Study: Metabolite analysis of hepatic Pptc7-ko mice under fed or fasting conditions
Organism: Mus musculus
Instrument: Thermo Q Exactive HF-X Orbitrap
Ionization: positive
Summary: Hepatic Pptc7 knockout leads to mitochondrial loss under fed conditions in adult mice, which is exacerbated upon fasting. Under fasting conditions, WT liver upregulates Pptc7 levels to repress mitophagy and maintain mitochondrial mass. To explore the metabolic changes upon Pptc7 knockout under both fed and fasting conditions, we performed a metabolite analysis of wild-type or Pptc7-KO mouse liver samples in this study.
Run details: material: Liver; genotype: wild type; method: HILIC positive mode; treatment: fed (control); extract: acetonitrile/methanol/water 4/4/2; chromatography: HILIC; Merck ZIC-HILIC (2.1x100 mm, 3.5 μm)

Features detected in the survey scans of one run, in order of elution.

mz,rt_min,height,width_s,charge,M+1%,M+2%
126.094,24.00,7.1e5,15,-,-,-
91.030,24.00,4.5e5,22,-,-,-
98.048,24.01,3.2e6,9,-,-,-
125.084,24.01,2.8e6,10,-,-,-
100.040,24.05,2.0e6,16,-,-,-
83.061,24.06,1.5e6,6,-,-,-
79.030,24.08,1.9e6,33,-,-,-
175.098,24.08,4.6e5,4,-,-,-
91.030,24.08,3.9e5,7,-,-,-
148.074,24.09,3.9e5,4,-,-,-
119.061,24.09,2.8e5,47,-,-,-
106.053,24.09,2.5e5,27,-,-,-
123.056,24.11,5.8e5,4,-,-,-
68.033,24.17,3.0e5,10,-,-,-
98.048,24.20,3.1e6,5,-,-,-
83.061,24.20,1.5e6,8,-,-,-
126.094,24.20,6.0e5,11,-,-,-
123.997,24.23,1.1e6,6,-,-,-
100.040,24.24,1.7e6,4,1,7,-
123.056,24.26,6.1e5,6,-,-,-
123.105,24.26,4.2e5,21,-,-,-
124.112,24.26,3.5e5,21,-,-,-
98.048,24.28,2.9e6,8,-,-,-
68.050,24.28,2.8e6,8,-,-,-
160.074,24.29,4.5e5,4,-,-,-
100.040,24.30,1.9e6,5,-,-,-
82.005,24.30,5.5e5,3,-,-,-
122.990,24.31,1.5e6,3,-,-,-
123.997,24.31,1.2e6,3,-,-,-
123.168,24.36,2.3e6,2,-,-,-
95.061,24.36,2.0e6,3,-,-,-
124.177,24.36,1.9e6,2,-,-,-
97.077,24.36,1.7e6,2,-,-,-
122.071,24.36,1.3e6,3,-,-,-
123.996,24.36,9.7e5,3,-,-,-
96.069,24.36,9.3e5,4,-,-,-
148.087,24.36,8.9e5,5,-,-,-
106.040,24.36,8.3e5,3,-,-,-
82.101,24.36,8.2e5,5,-,-,-
123.999,24.36,7.9e5,5,-,-,-
